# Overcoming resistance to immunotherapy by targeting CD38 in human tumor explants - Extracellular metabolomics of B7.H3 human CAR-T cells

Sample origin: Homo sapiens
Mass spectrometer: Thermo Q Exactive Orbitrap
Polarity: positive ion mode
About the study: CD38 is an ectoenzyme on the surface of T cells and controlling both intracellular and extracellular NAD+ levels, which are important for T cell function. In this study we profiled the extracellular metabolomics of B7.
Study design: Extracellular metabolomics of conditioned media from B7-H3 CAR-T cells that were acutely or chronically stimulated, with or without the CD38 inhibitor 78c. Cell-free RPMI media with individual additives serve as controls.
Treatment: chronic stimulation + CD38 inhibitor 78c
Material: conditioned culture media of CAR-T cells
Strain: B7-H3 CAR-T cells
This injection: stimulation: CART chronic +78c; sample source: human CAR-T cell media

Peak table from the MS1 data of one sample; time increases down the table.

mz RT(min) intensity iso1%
89.071 2.96 3.9e5 -
180.066 2.98 2.4e6 -
226.108 2.98 1.4e6 20
203.082 2.98 6.6e5 -
79.041 2.98 5.1e5 -
157.035 2.98 5.1e5 -
297.154 2.98 5.0e5 -
243.081 2.98 3.2e5 -
146.060 2.99 2.7e6 -
314.181 2.99 1.5e6 -
207.124 2.99 6.8e5 -
182.093 2.99 6.8e5 -
235.119 2.99 6.0e5 -
237.135 2.99 5.3e5 -
447.120 2.99 5.2e5 -
180.077 2.99 4.7e5 -
319.137 2.99 3.8e5 -
220.120 2.99 3.4e5 -
164.093 2.99 3.4e5 -
90.055 3.01 3.2e6 -
228.269 3.01 1.8e6 27
74.060 3.01 1.6e6 -
187.054 3.01 1.4e6 -
116.071 3.01 1.3e6 -
174.055 3.01 1.3e6 -
246.134 3.01 8.6e5 -
244.095 3.01 7.4e5 -
224.030 3.01 5.2e5 -
427.145 3.01 4.5e5 -
126.103 3.01 3.4e5 -
162.055 3.01 3.4e5 -
119.061 3.03 2.2e6 -
105.034 3.03 1.7e6 9
164.082 3.03 1.5e6 -
85.076 3.03 1.3e6 -
169.061 3.03 1.2e6 -
166.087 3.03 7.4e5 -
103.087 3.03 6.5e5 -
123.092 3.05 2.2e6 -
123.066 3.05 8.1e5 -
